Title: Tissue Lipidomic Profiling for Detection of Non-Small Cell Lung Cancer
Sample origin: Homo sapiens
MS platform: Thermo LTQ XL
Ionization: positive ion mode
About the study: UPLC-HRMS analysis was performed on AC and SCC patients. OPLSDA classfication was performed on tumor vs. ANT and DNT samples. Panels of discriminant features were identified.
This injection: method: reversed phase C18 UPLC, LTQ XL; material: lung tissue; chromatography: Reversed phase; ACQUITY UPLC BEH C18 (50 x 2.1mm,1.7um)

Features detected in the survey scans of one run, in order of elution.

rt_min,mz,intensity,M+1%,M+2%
7.89,682.538,1.3e6,55,-
7.89,742.606,8.4e5,-,-
7.89,554.514,4.0e5,54,-
7.89,606.545,3.7e5,-,-
7.92,840.563,2.1e6,-,-
7.92,538.538,1.5e6,15,-
7.92,102.124,9.7e5,-,-
7.92,807.633,9.3e5,-,-
7.92,736.527,7.3e5,64,-
7.92,799.548,5.8e5,-,-
7.92,912.595,5.4e5,-,-
7.92,403.232,3.8e5,-,-
7.92,756.588,3.5e5,-,-
7.92,368.425,3.4e5,-,-
7.92,754.568,2.5e5,-,-
7.92,185.633,2.0e5,-,-
7.92,102.139,1.8e5,-,-
7.94,816.574,2.2e6,51,-
7.94,826.557,7.9e5,77,-
7.94,606.508,3.4e5,-,-
7.94,453.343,3.3e5,-,-
7.94,601.496,2.6e5,-,-
7.94,429.373,2.5e5,-,-
7.94,283.282,2.5e5,-,-
7.94,804.552,1.9e5,-,-
7.97,827.662,8.7e5,62,-
7.97,385.349,3.3e5,-,-
7.97,256.263,2.3e5,-,-
7.97,820.579,2.2e5,-,-
7.97,102.135,2.1e5,-,-
8.00,808.643,5.8e5,-,-
8.00,702.585,4.5e5,-,-
8.00,242.284,4.3e5,-,-
8.00,805.589,4.3e5,-,-
8.00,192.145,4.0e5,-,-
8.00,192.397,2.5e5,-,-
8.03,768.661,1.8e6,-,-
8.03,768.646,1.5e6,-,-
8.03,800.556,1.2e6,47,33
8.03,742.642,5.7e5,-,-
